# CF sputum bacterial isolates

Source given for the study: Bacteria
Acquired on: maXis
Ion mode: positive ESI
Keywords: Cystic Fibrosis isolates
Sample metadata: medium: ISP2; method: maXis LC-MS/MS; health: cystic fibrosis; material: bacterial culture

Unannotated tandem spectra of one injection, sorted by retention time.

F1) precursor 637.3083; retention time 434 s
m/z 637.304(24%); 583.249(17%); 582.242(29%); 581.245(100%); 551.428(14%); 526.174(32%); 525.179(24%); 449.140(14%); 354.270(22%); 353.263(90%); 352.939(14%); 337.021(15%); 309.212(13%); 305.262(13%); 304.259(23%); 303.239(14%); 301.110(13%); 257.262(13%); 131.101(14%); 120.154(15%); 115.104(13%); 103.067(14%).

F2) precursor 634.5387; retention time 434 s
m/z 582.282(13%); 582.254(18%); 581.243(75%); 525.192(17%); 393.083(16%); 387.071(13%); 355.264(15%); 354.259(14%); 353.266(77%); 337.050(13%); 307.258(13%); 306.258(14%); 304.261(45%); 303.249(21%); 302.849(13%); 302.245(100%); 273.887(13%); 256.940(13%); 226.946(17%); 206.187(14%); 179.110(16%); 124.040(13%).

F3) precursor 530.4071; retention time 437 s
m/z 530.404(74%); 485.822(9%); 429.191(8%); 378.844(9%); 370.300(8%); 356.112(12%); 353.253(9%); 331.209(9%); 326.893(9%); 311.071(8%); 304.256(10%); 230.230(9%); 229.253(12%); 229.230(16%); 228.229(100%); 228.173(10%); 201.980(9%); 172.827(13%); 164.135(9%); 160.069(11%); 130.082(10%); 119.085(9%).

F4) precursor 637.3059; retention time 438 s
m/z 637.309(40%); 583.256(23%); 582.243(22%); 581.242(100%); 536.201(19%); 526.185(23%); 525.182(38%); 430.813(20%); 393.087(26%); 356.282(21%); 355.278(18%); 354.269(48%); 353.263(92%); 344.972(18%); 331.217(17%); 317.831(20%); 304.257(44%); 239.050(20%); 220.936(18%); 195.808(17%); 173.075(20%); 133.076(17%).

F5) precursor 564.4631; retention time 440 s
m/z 564.464(64%); 561.490(25%); 561.438(21%); 534.443(23%); 527.274(23%); 516.186(22%); 508.389(23%); 443.165(22%); 438.137(24%); 438.103(23%); 366.063(22%); 363.233(21%); 312.284(20%); 304.256(22%); 291.905(24%); 271.282(26%); 270.275(100%); 256.255(24%); 255.132(24%); 226.943(49%); 225.097(24%); 158.971(22%).

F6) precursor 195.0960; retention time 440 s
m/z 171.040(45%); 168.081(53%); 156.169(46%); 150.117(47%); 123.030(35%); 121.021(100%); 110.095(38%); 97.000(36%).

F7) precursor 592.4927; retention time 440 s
m/z 592.499(100%); 589.446(35%); 545.315(30%); 530.431(38%); 515.345(31%); 484.372(29%); 475.403(34%); 455.326(30%); 455.169(35%); 431.181(46%); 427.314(29%); 362.103(30%); 340.361(34%); 307.220(38%); 298.324(31%); 296.933(48%); 265.101(34%); 203.099(34%); 190.172(35%); 186.136(43%); 173.070(32%); 123.107(41%).

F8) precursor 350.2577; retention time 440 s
m/z 334.189(32%); 331.210(55%); 321.313(31%); 314.279(40%); 314.203(33%); 313.270(69%); 296.056(34%); 295.092(32%); 280.902(48%); 257.240(68%); 239.234(100%); 221.210(33%); 205.188(35%); 149.898(38%); 145.097(35%); 137.128(38%); 130.994(29%); 130.955(36%); 127.142(50%); 115.055(32%); 109.093(38%); 101.035(30%).

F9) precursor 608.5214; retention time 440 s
m/z 547.082(29%); 469.237(34%); 462.324(33%); 459.189(42%); 391.255(44%); 385.214(33%); 354.274(34%); 353.318(29%); 353.262(100%); 352.387(36%); 298.299(29%); 288.928(41%); 279.161(34%); 277.180(33%); 277.163(32%); 256.249(27%); 237.211(33%); 188.098(36%); 184.073(33%); 175.141(33%); 149.127(27%); 128.945(37%).

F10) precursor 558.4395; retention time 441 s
m/z 558.436(100%); 556.242(14%); 555.264(14%); 513.369(13%); 463.274(13%); 459.211(16%); 436.153(17%); 406.850(16%); 371.845(14%); 350.883(14%); 326.171(14%); 306.276(13%); 304.260(14%); 288.925(14%); 284.945(13%); 284.283(13%); 259.171(14%); 258.269(17%); 257.266(14%); 256.258(81%); 197.077(14%); 175.073(17%).

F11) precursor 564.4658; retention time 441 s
m/z 564.459(100%); 562.486(20%); 561.382(21%); 546.455(22%); 510.416(30%); 508.399(21%); 443.178(24%); 429.077(21%); 412.294(19%); 403.282(24%); 389.023(29%); 372.167(19%); 357.146(26%); 312.287(28%); 305.208(19%); 285.284(21%); 284.290(25%); 270.278(92%); 221.106(25%); 165.051(25%); 151.145(19%); 97.092(24%).

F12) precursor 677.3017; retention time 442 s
m/z 677.295(100%); 659.440(32%); 612.836(28%); 540.805(30%); 506.428(33%); 493.147(30%); 357.966(32%); 353.265(32%); 350.302(29%); 349.179(29%); 348.287(29%); 346.244(35%); 345.202(34%); 343.176(61%); 313.177(28%); 261.177(28%); 257.154(41%); 239.238(28%); 159.133(38%); 134.993(28%); 129.982(27%); 91.045(29%).

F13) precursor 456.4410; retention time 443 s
m/z 456.435(23%); 454.346(20%); 436.448(25%); 386.179(18%); 382.941(18%); 375.113(19%); 343.185(17%); 331.221(18%); 329.774(20%); 299.317(17%); 296.193(17%); 285.267(20%); 284.261(36%); 283.261(62%); 268.198(18%); 256.266(21%); 241.752(24%); 227.195(18%); 225.064(22%); 200.198(100%); 200.003(23%); 171.066(20%).

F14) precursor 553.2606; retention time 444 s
m/z 553.255(100%); 539.236(14%); 492.775(19%); 490.314(22%); 489.754(13%); 479.349(13%); 478.691(14%); 465.301(16%); 438.228(14%); 414.416(21%); 393.264(13%); 376.852(21%); 358.979(12%); 344.971(13%); 326.217(13%); 315.127(15%); 313.170(14%); 298.302(14%); 271.124(16%); 166.858(13%); 134.999(17%); 128.950(13%).

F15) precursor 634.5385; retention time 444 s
m/z 582.242(43%); 581.241(71%); 525.190(23%); 462.730(20%); 438.857(13%); 393.082(15%); 354.269(22%); 353.264(100%); 351.170(13%); 350.281(14%); 305.274(13%); 305.255(13%); 304.260(35%); 303.209(13%); 302.203(18%); 301.945(16%); 301.141(13%); 271.262(13%); 217.104(14%); 191.029(17%); 190.161(15%); 72.918(14%).

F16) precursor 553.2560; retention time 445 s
m/z 553.254(100%); 550.623(20%); 495.234(17%); 461.169(15%); 457.137(18%); 443.161(16%); 380.298(15%); 368.908(15%); 357.134(16%); 346.965(30%); 344.969(14%); 329.969(17%); 294.245(17%); 289.158(17%); 284.293(18%); 274.266(20%); 258.278(14%); 220.932(15%); 220.152(15%); 194.119(21%); 158.084(21%); 149.015(15%).

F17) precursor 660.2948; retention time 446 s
m/z 660.290(100%); 658.259(51%); 601.476(42%); 572.038(42%); 460.853(42%); 415.183(46%); 388.874(42%); 386.961(49%); 365.089(41%); 353.261(47%); 350.894(44%); 329.236(42%); 323.182(54%); 313.198(50%); 313.121(53%); 307.046(42%); 284.283(47%); 260.929(54%); 257.141(40%); 253.181(56%); 220.107(57%); 166.083(54%).

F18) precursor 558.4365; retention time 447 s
m/z 558.436(100%); 556.280(16%); 555.277(14%); 555.260(17%); 534.820(13%); 470.065(14%); 446.880(15%); 430.136(12%); 369.371(14%); 365.238(11%); 335.205(12%); 318.190(13%); 304.255(11%); 302.901(12%); 302.015(12%); 288.915(11%); 257.262(35%); 256.260(76%); 231.110(14%); 216.047(15%); 179.892(14%); 173.154(11%).

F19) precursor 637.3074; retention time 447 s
m/z 637.299(32%); 633.428(11%); 619.527(11%); 583.266(11%); 582.247(21%); 581.238(72%); 573.367(12%); 527.190(21%); 525.180(14%); 437.246(11%); 393.292(11%); 393.079(15%); 353.263(100%); 343.300(12%); 339.220(11%); 323.958(11%); 307.220(12%); 304.261(20%); 278.244(11%); 205.137(11%); 161.136(12%); 156.981(11%).

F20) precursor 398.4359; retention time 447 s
m/z 398.435(100%); 353.198(43%); 342.241(32%); 341.257(27%); 338.347(35%); 337.164(32%); 328.915(42%); 297.287(27%); 295.184(28%); 283.271(34%); 262.165(34%); 258.279(36%); 258.227(28%); 254.278(35%); 238.915(24%); 232.258(24%); 169.055(27%); 151.140(32%); 146.096(45%); 143.003(22%); 141.061(32%); 96.093(35%).

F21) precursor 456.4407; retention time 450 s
m/z 456.436(30%); 433.110(15%); 417.082(24%); 399.082(12%); 357.232(12%); 338.158(14%); 295.184(13%); 284.264(25%); 283.258(75%); 260.126(12%); 256.258(22%); 255.231(25%); 250.136(19%); 242.241(14%); 218.207(14%); 201.199(29%); 200.195(100%); 191.120(16%); 177.111(16%); 156.169(14%); 142.005(13%); 107.959(16%).

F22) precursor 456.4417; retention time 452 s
m/z 456.437(58%); 348.108(11%); 324.226(11%); 296.189(11%); 295.139(10%); 286.270(14%); 284.261(32%); 283.258(75%); 278.761(10%); 261.904(12%); 256.266(18%); 227.196(40%); 225.064(16%); 218.210(46%); 201.203(14%); 200.197(100%); 171.132(13%); 164.173(10%); 163.152(11%); 133.081(10%); 88.073(12%); 87.109(12%).

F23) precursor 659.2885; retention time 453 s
m/z 659.289(100%); 585.380(24%); 582.279(17%); 582.246(19%); 553.264(24%); 538.493(17%); 526.172(17%); 459.180(21%); 392.105(18%); 379.301(28%); 375.895(19%); 356.352(20%); 353.264(25%); 342.916(19%); 334.127(19%); 331.256(19%); 328.128(17%); 304.257(26%); 293.075(19%); 259.934(19%); 259.171(20%); 164.997(20%).

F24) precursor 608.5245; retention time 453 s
m/z 591.137(14%); 422.307(16%); 366.275(15%); 364.154(16%); 358.892(16%); 355.283(13%); 354.264(38%); 353.262(100%); 353.223(15%); 351.292(13%); 322.090(14%); 321.206(26%); 319.859(16%); 301.945(16%); 278.245(23%); 239.252(14%); 216.810(16%); 215.059(15%); 173.088(15%); 162.043(16%); 127.030(13%); 111.074(14%).

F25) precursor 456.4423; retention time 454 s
m/z 456.438(44%); 331.215(16%); 285.263(10%); 284.296(11%); 284.265(25%); 283.261(87%); 276.285(9%); 274.219(9%); 268.969(8%); 260.945(8%); 256.258(15%); 227.195(20%); 218.209(15%); 202.206(8%); 201.199(28%); 200.196(100%); 175.795(7%); 175.146(8%); 161.853(9%); 102.083(7%); 100.894(8%); 54.907(7%).

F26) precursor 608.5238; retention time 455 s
m/z 574.457(6%); 569.337(6%); 529.143(9%); 401.685(7%); 389.234(8%); 357.149(7%); 354.267(43%); 353.264(100%); 351.916(8%); 349.122(9%); 338.337(10%); 325.222(8%); 321.202(8%); 290.017(9%); 280.182(7%); 279.263(6%); 278.239(18%); 278.210(8%); 277.063(7%); 276.226(8%); 166.894(9%); 54.934(7%).

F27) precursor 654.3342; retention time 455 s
m/z 644.831(33%); 640.781(34%); 640.307(35%); 639.336(33%); 638.303(52%); 637.303(100%); 581.237(96%); 539.176(40%); 532.140(38%); 528.296(32%); 476.765(33%); 421.342(44%); 404.957(33%); 403.961(41%); 401.218(47%); 371.150(33%); 341.153(40%); 326.965(40%); 300.278(37%); 284.236(42%); 179.113(39%); 123.091(37%).

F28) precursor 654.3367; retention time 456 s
m/z 638.310(63%); 637.308(100%); 597.793(25%); 582.272(49%); 581.239(43%); 530.004(23%); 525.174(24%); 517.302(28%); 514.378(23%); 505.286(24%); 491.147(28%); 419.161(24%); 387.251(23%); 371.216(26%); 366.908(28%); 321.242(24%); 313.206(30%); 267.117(25%); 259.171(26%); 167.066(28%); 147.093(25%); 117.087(32%).

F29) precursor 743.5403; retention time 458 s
m/z 626.475(23%); 607.466(35%); 600.965(25%); 574.478(24%); 456.262(25%); 433.245(34%); 417.214(25%); 415.277(24%); 415.245(28%); 413.268(100%); 413.102(24%); 387.234(49%); 359.429(29%); 335.245(28%); 334.255(26%); 331.203(25%); 281.700(32%); 270.978(27%); 230.222(24%); 223.135(31%); 206.113(29%); 104.915(23%).

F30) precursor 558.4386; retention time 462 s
m/z 558.433(80%); 555.371(6%); 553.901(5%); 541.576(6%); 501.184(5%); 466.456(4%); 411.307(5%); 371.675(6%); 325.132(4%); 305.266(4%); 303.194(4%); 303.087(4%); 258.270(5%); 257.261(29%); 256.259(100%); 222.015(5%); 199.983(5%); 186.926(5%); 176.809(5%); 165.913(5%); 145.063(4%); 91.956(6%).

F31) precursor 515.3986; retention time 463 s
m/z 513.386(16%); 513.265(16%); 512.362(22%); 498.279(16%); 469.244(17%); 450.232(16%); 443.310(16%); 432.238(17%); 385.885(17%); 369.224(16%); 359.251(21%); 356.254(17%); 353.253(20%); 352.763(20%); 351.311(18%); 351.256(19%); 350.755(73%); 350.255(100%); 338.271(17%); 314.276(17%); 185.105(21%); 181.089(15%).

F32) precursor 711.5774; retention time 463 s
m/z 509.251(11%); 454.214(11%); 431.237(11%); 386.241(11%); 383.309(11%); 382.299(48%); 381.294(87%); 380.285(11%); 360.257(12%); 360.216(11%); 357.220(12%); 354.262(27%); 353.263(100%); 350.279(12%); 343.686(12%); 343.170(11%); 332.387(14%); 313.233(14%); 293.187(12%); 288.684(11%); 125.940(11%); 92.936(13%).

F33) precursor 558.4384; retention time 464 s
m/z 558.436(94%); 540.414(6%); 539.139(7%); 530.741(5%); 489.182(5%); 456.247(6%); 433.877(5%); 399.351(5%); 304.259(5%); 304.186(6%); 301.213(5%); 285.239(5%); 258.262(5%); 257.262(27%); 256.259(100%); 256.095(6%); 254.744(5%); 247.092(6%); 230.151(6%); 200.955(5%); 156.978(5%); 142.090(5%).

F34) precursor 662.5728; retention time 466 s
m/z 660.290(7%); 659.287(16%); 620.780(4%); 526.064(4%); 461.298(4%); 384.187(6%); 383.306(13%); 382.296(24%); 381.296(100%); 378.322(4%); 371.170(4%); 320.864(4%); 309.197(4%); 308.910(4%); 305.258(13%); 304.257(42%); 301.155(4%); 282.281(4%); 282.063(4%); 267.114(4%); 257.952(4%); 239.958(4%).

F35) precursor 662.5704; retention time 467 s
m/z 660.293(15%); 659.282(35%); 598.128(6%); 552.348(6%); 537.501(9%); 501.216(7%); 457.196(6%); 413.878(6%); 383.305(6%); 382.297(34%); 381.294(100%); 367.274(7%); 329.192(7%); 306.267(8%); 305.263(7%); 304.261(25%); 251.254(6%); 225.085(7%); 212.909(6%); 152.184(7%); 145.044(7%); 90.026(6%).

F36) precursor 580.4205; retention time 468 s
m/z 580.418(100%); 543.726(20%); 538.489(25%); 537.485(49%); 507.197(24%); 503.824(18%); 409.252(22%); 403.968(24%); 400.800(18%); 385.186(21%); 382.317(18%); 379.126(20%); 377.891(19%); 360.076(22%); 343.155(18%); 291.150(22%); 282.074(20%); 264.055(19%); 193.007(21%); 156.940(18%); 147.059(19%); 123.111(19%).

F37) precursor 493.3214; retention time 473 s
m/z 491.280(34%); 446.395(33%); 445.150(71%); 433.227(32%); 428.146(32%); 427.152(67%); 410.140(34%); 409.133(100%); 379.127(60%); 378.937(31%); 374.219(36%); 361.130(30%); 355.260(36%); 330.019(30%); 284.065(40%); 282.070(34%); 182.944(33%); 177.111(40%); 172.056(31%); 133.078(33%); 103.034(33%); 62.924(32%).

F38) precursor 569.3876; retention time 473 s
m/z 438.103(19%); 394.401(16%); 334.207(15%); 330.176(31%); 329.172(27%); 327.156(24%); 314.169(15%); 313.176(42%); 296.696(17%); 280.191(35%); 279.190(100%); 278.178(25%); 277.172(74%); 206.021(19%); 205.165(18%); 189.144(20%); 181.038(19%); 159.131(17%); 158.029(17%); 149.837(16%); 121.904(16%); 111.120(16%).

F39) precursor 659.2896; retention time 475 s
m/z 659.284(100%); 584.241(9%); 554.248(9%); 553.251(14%); 478.309(9%); 417.184(10%); 415.172(10%); 356.928(9%); 348.194(10%); 325.269(9%); 325.201(9%); 324.176(10%); 323.181(39%); 312.322(16%); 301.901(9%); 301.214(12%); 286.299(15%); 269.133(11%); 268.119(11%); 267.120(25%); 205.114(9%); 127.066(15%).

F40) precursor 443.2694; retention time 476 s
m/z 440.380(34%); 412.317(34%); 382.322(31%); 382.260(40%); 360.244(51%); 360.043(45%); 359.247(82%); 356.751(29%); 343.229(35%); 342.240(79%); 341.236(100%); 329.156(30%); 325.234(36%); 323.222(68%); 317.136(30%); 252.713(46%); 243.019(36%); 228.107(33%); 224.936(37%); 220.926(42%); 149.007(43%); 103.054(44%).

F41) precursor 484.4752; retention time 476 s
m/z 443.839(23%); 432.251(22%); 410.115(21%); 399.205(26%); 390.810(21%); 365.667(30%); 359.240(54%); 359.171(21%); 353.179(21%); 303.282(23%); 299.162(22%); 283.260(100%); 270.275(26%); 257.272(26%); 256.266(26%); 255.228(28%); 244.930(23%); 230.940(21%); 228.227(32%); 215.997(27%); 109.094(21%); 102.935(20%).

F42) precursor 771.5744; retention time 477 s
m/z 753.527(16%); 662.150(17%); 560.812(21%); 554.272(21%); 553.249(18%); 464.329(15%); 443.903(17%); 430.979(26%); 414.277(34%); 413.266(100%); 412.266(15%); 409.737(18%); 409.330(16%); 409.141(15%); 397.248(15%); 381.296(36%); 294.918(17%); 279.956(16%); 266.178(18%); 241.098(43%); 240.159(19%); 133.079(16%).

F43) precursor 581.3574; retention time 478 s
m/z 538.489(42%); 537.485(100%); 536.524(26%); 533.229(30%); 488.154(24%); 487.140(28%); 455.424(26%); 381.293(44%); 379.131(31%); 364.075(28%); 360.092(25%); 341.141(25%); 337.124(27%); 319.056(23%); 311.925(26%); 302.119(30%); 288.925(25%); 242.923(25%); 239.235(24%); 223.143(30%); 198.964(24%); 145.047(28%).

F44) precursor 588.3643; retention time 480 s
m/z 586.464(100%); 586.219(38%); 570.369(73%); 551.506(89%); 535.193(32%); 484.302(32%); 452.012(34%); 440.221(35%); 437.183(32%); 430.301(36%); 409.133(32%); 392.105(32%); 341.231(31%); 330.088(34%); 306.280(36%); 303.143(35%); 299.252(30%); 297.115(32%); 225.225(38%); 145.046(42%); 127.032(31%); 97.021(68%).

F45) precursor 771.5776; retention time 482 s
m/z 753.990(15%); 534.990(16%); 524.067(19%); 523.466(18%); 523.015(17%); 464.324(15%); 463.026(16%); 438.203(17%); 427.248(19%); 419.919(15%); 415.329(16%); 414.267(45%); 414.113(16%); 413.263(100%); 412.879(15%); 397.240(14%); 385.241(15%); 368.293(20%); 367.278(18%); 221.133(16%); 188.964(18%); 129.088(15%).

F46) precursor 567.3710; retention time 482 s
m/z 521.006(11%); 457.128(12%); 425.236(14%); 423.232(14%); 405.982(12%); 386.050(14%); 348.083(11%); 341.312(14%); 331.201(14%); 329.172(23%); 327.158(43%); 314.181(10%); 290.001(11%); 283.074(14%); 280.189(19%); 279.188(49%); 278.180(44%); 277.173(100%); 275.153(11%); 263.178(14%); 196.845(14%); 189.084(15%).

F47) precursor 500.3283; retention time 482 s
m/z 498.288(40%); 483.156(43%); 463.189(37%); 443.267(100%); 427.153(56%); 409.139(69%); 389.243(42%); 378.291(37%); 362.319(41%); 360.243(39%); 282.069(54%); 272.063(37%); 266.077(40%); 251.106(40%); 226.953(39%); 221.216(37%); 213.124(42%); 207.108(42%); 151.143(35%); 140.062(45%); 129.061(38%); 119.877(44%).

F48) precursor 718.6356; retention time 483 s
m/z 716.522(16%); 660.301(21%); 660.252(21%); 620.206(15%); 583.650(20%); 559.314(19%); 551.503(18%); 522.783(16%); 438.187(15%); 382.305(17%); 381.298(100%); 380.345(18%); 378.148(17%); 362.331(16%); 361.332(30%); 360.321(81%); 358.166(16%); 260.207(16%); 195.001(18%); 176.064(18%); 175.086(18%); 164.010(20%).

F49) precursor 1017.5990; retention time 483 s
m/z 872.849(19%); 662.298(18%); 661.418(19%); 661.287(21%); 660.296(55%); 660.144(22%); 659.291(100%); 659.012(20%); 658.826(26%); 658.724(21%); 657.045(18%); 653.114(20%); 635.204(22%); 592.915(18%); 521.233(17%); 502.174(16%); 419.988(22%); 381.294(49%); 381.214(25%); 377.317(19%); 339.279(21%); 301.196(20%).

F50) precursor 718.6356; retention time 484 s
m/z 715.473(14%); 659.287(13%); 657.280(14%); 577.514(16%); 539.791(13%); 413.255(16%); 409.237(16%); 401.028(16%); 382.315(15%); 382.287(56%); 381.294(100%); 381.214(14%); 367.274(13%); 360.320(62%); 360.205(15%); 327.109(13%); 311.237(14%); 291.348(15%); 233.910(14%); 195.001(13%); 179.097(17%); 177.106(18%).

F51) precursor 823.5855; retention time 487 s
m/z 781.285(39%); 703.738(39%); 660.297(41%); 612.869(38%); 572.247(59%); 551.170(38%); 537.030(43%); 525.472(38%); 524.467(80%); 523.472(100%); 467.914(40%); 463.209(36%); 410.159(38%); 394.852(37%); 335.966(45%); 301.113(80%); 295.195(45%); 256.257(48%); 217.098(41%); 208.131(38%); 117.083(40%); 112.070(41%).

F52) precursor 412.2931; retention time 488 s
m/z 409.293(24%); 370.063(24%); 360.979(24%); 357.141(24%); 354.252(32%); 346.166(24%); 313.287(25%); 302.115(36%); 301.136(66%); 301.110(100%); 300.261(26%); 299.256(86%); 284.085(28%); 266.070(29%); 238.914(27%); 233.186(25%); 207.211(30%); 204.121(30%); 151.150(24%); 129.045(24%); 125.126(50%); 77.871(31%).

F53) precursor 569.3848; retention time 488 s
m/z 569.386(16%); 567.367(9%); 548.516(9%); 534.074(12%); 421.241(10%); 417.240(13%); 329.170(34%); 328.162(24%); 327.224(9%); 327.156(67%); 311.939(9%); 311.285(9%); 300.278(13%); 298.302(9%); 291.232(10%); 280.191(14%); 279.189(44%); 278.181(10%); 277.174(100%); 222.009(11%); 208.125(10%); 141.162(9%).

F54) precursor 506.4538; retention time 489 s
m/z 506.448(25%); 469.249(32%); 441.303(29%); 413.194(28%); 403.074(31%); 382.283(24%); 375.140(30%); 360.243(24%); 344.973(34%); 302.112(28%); 284.089(27%); 282.066(31%); 245.164(37%); 243.047(25%); 228.230(75%); 227.167(30%); 200.218(32%); 200.197(100%); 135.000(28%); 120.955(28%); 109.091(25%); 84.876(24%).

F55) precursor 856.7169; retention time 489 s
m/z 722.407(21%); 662.272(24%); 580.265(24%); 577.532(24%); 552.278(31%); 520.284(28%); 501.229(23%); 454.821(23%); 381.303(24%); 360.326(25%); 309.158(24%); 301.217(27%); 301.116(21%); 283.076(25%); 278.078(29%); 270.990(20%); 263.067(21%); 189.125(23%); 185.072(20%); 184.097(21%); 184.070(100%); 107.037(23%).

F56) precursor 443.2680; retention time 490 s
m/z 377.277(33%); 361.244(25%); 360.243(84%); 359.242(100%); 352.954(28%); 341.226(68%); 335.164(33%); 325.226(27%); 323.384(28%); 323.223(42%); 317.912(41%); 304.151(25%); 267.061(28%); 233.186(24%); 226.256(32%); 219.178(26%); 177.000(27%); 162.031(26%); 156.171(37%); 145.092(33%); 130.996(26%); 104.994(25%).

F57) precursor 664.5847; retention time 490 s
m/z 661.456(31%); 629.479(15%); 608.321(16%); 556.296(13%); 432.147(14%); 383.301(25%); 382.300(19%); 381.292(100%); 369.182(17%); 342.142(15%); 340.198(12%); 337.225(17%); 325.272(14%); 324.301(13%); 313.109(15%); 309.203(14%); 308.095(13%); 305.134(11%); 304.252(11%); 215.138(19%); 140.067(11%); 133.078(13%).

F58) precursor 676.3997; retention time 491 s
m/z 616.498(49%); 586.887(44%); 568.345(52%); 559.338(47%); 537.482(100%); 505.348(50%); 463.170(46%); 427.148(79%); 387.164(49%); 381.303(78%); 363.197(48%); 352.909(48%); 342.341(45%); 322.294(47%); 320.293(55%); 318.242(43%); 309.165(48%); 304.707(62%); 211.205(51%); 177.124(49%); 177.092(56%); 127.033(60%).

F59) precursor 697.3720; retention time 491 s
m/z 697.367(100%); 694.463(36%); 666.296(27%); 634.641(29%); 591.311(23%); 584.870(27%); 565.522(23%); 506.332(25%); 459.786(31%); 459.282(23%); 414.274(25%); 413.266(48%); 381.307(26%); 376.138(32%); 360.323(67%); 357.058(24%); 338.274(25%); 335.131(28%); 318.913(26%); 312.283(30%); 306.143(34%); 163.966(30%).

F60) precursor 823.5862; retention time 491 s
m/z 823.589(29%); 820.639(31%); 675.469(23%); 634.771(23%); 612.489(24%); 565.508(21%); 537.288(30%); 525.482(28%); 524.474(32%); 523.473(100%); 466.400(22%); 462.947(20%); 462.879(21%); 437.178(23%); 410.980(21%); 399.928(24%); 301.111(40%); 296.994(26%); 282.093(21%); 222.190(22%); 206.124(31%); 203.141(26%).

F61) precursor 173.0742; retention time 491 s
m/z 161.820(26%); 161.113(37%); 159.084(61%); 157.075(59%); 155.054(41%); 145.070(100%).

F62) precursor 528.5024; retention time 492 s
m/z 528.495(100%); 526.299(16%); 509.489(14%); 452.756(16%); 421.081(17%); 385.276(14%); 370.188(21%); 314.223(20%); 311.291(23%); 273.261(14%); 273.136(17%); 272.275(29%); 245.222(16%); 244.222(52%); 228.251(14%); 228.227(26%); 210.102(22%); 203.101(17%); 200.191(14%); 119.083(22%); 116.997(17%); 108.139(18%).

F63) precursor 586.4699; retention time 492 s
m/z 586.469(100%); 584.373(13%); 552.502(16%); 551.503(16%); 487.156(13%); 421.261(17%); 418.233(12%); 410.901(12%); 409.140(21%); 379.118(19%); 378.786(12%); 374.377(12%); 364.230(11%); 362.098(11%); 360.250(12%); 329.165(13%); 286.309(11%); 285.293(15%); 284.289(81%); 196.097(11%); 158.084(15%); 114.125(11%).
